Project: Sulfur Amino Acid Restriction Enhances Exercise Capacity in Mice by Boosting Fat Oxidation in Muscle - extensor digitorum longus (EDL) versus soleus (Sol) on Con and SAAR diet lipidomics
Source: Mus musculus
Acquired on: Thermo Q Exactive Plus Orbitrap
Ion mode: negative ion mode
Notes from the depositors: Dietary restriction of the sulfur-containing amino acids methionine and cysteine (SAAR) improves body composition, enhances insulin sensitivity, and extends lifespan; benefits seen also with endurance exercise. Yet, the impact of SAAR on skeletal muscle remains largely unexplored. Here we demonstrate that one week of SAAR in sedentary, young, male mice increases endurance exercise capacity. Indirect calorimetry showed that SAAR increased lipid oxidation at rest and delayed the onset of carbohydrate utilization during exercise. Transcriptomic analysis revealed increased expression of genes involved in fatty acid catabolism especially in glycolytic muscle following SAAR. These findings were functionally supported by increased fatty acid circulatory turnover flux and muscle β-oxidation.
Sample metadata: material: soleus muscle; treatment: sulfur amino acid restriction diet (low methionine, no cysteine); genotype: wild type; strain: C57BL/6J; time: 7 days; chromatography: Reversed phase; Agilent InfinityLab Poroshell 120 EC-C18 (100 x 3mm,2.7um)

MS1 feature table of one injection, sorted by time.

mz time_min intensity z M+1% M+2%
341.109 5.57 5.4e5 - - -
451.220 5.57 3.1e5 - - -
393.214 5.57 1.7e5 - - -
267.934 5.57 1.1e5 - - -
219.175 5.57 8.4e4 - - -
297.869 5.59 2.9e5 - - -
221.852 5.59 2.2e5 - - -
269.838 5.59 2.0e5 - - -
479.215 5.59 1.8e5 - - -
236.972 5.59 1.6e5 - - -
613.308 5.59 1.4e5 - - -
220.996 5.59 1.0e5 - - -
539.271 5.62 2.2e5 - - -
203.799 5.62 9.6e4 - - -
258.819 5.64 3.3e5 - - -
299.866 5.64 2.8e5 - - -
261.813 5.64 2.4e5 - - -
201.026 5.64 1.8e5 - - -
219.855 5.64 1.8e5 - - -
301.826 5.64 1.7e5 - - -
292.992 5.67 9.2e4 - - -
253.827 5.71 3.2e5 - - -
397.164 5.71 1.6e5 - - -
256.822 5.74 3.4e5 - - -
455.169 5.74 2.1e5 - - -
381.132 5.74 2.0e5 - - -
421.173 5.74 1.9e5 - - -
501.234 5.76 6.6e4 - - -
303.182 5.78 1.3e5 - - -
790.540 5.78 7.3e4 - - -
451.255 5.81 1.6e5 - - -
436.228 5.90 1.1e5 - - -
325.130 5.90 6.7e4 - - -
457.149 5.95 7.0e4 - - -
403.018 6.02 2.4e5 - - -
405.015 6.02 2.2e5 - - -
287.129 6.02 1.5e5 - - -
212.137 6.05 6.9e4 - - -
255.088 6.07 7.3e4 - - -
543.259 6.07 6.6e4 - - -
473.987 6.09 1.8e5 - - -
475.984 6.09 1.8e5 - - -
803.393 6.09 1.7e5 - - -
730.360 6.09 1.5e5 - - -
877.429 6.09 7.3e4 - - -
201.150 6.12 2.5e5 - - -
268.192 6.12 1.4e5 - - -
691.294 6.12 1.3e5 - - -
303.161 6.12 1.0e5 - - -
235.098 6.14 2.5e5 - - -
331.156 6.14 1.3e5 - - -
273.171 6.14 1.2e5 - - -
669.335 6.16 5.4e5 - - -
743.372 6.16 2.5e5 1 39 -
705.312 6.16 1.8e5 - - -
508.249 6.16 1.1e5 - - -
510.219 6.19 4.6e5 - - -
584.257 6.19 4.3e5 - - -
297.135 6.19 1.4e5 - - -
799.397 6.21 1.7e5 - - -
633.271 6.21 1.5e5 - - -
471.165 6.21 1.5e5 - - -
449.203 6.21 1.1e5 - - -
732.330 6.21 1.1e5 - - -
727.338 6.21 9.3e4 - - -
353.161 6.21 8.8e4 - - -
631.276 6.23 4.4e5 - - -
545.238 6.23 4.2e5 - - -
403.198 6.23 3.5e5 - - -
583.298 6.23 3.1e5 - - -
508.204 6.23 1.4e5 - - -
259.155 6.23 1.4e5 - - -
490.018 6.26 5.4e5 1 23 93
555.222 6.26 3.0e5 - - -
572.257 6.26 2.4e5 - - -
481.185 6.26 2.3e5 - - -
547.238 6.26 1.8e5 - - -
494.011 6.26 1.6e5 - - -
582.241 6.26 1.4e5 - - -
496.204 6.26 1.4e5 - - -
471.182 6.26 1.4e5 - - -
727.376 6.28 4.6e5 1 37 -
725.361 6.28 3.8e5 1 41 -
359.172 6.28 2.3e5 - - -
801.413 6.28 2.1e5 1 50 -
453.169 6.28 1.8e5 - - -
621.276 6.28 1.6e5 - - -
714.320 6.28 1.6e5 - - -
491.215 6.30 3.6e5 - - -
445.209 6.30 3.2e5 - - -
411.179 6.30 2.6e5 - - -
345.156 6.30 2.1e5 - - -
435.187 6.30 2.0e5 - - -
269.155 6.30 1.9e5 - - -
377.219 6.30 1.6e5 - - -
763.353 6.30 1.5e5 - - -
513.211 6.30 1.3e5 - - -
615.282 6.33 6.0e5 1 30 32
467.206 6.33 5.7e5 1 31 30
689.318 6.33 3.6e5 - - -
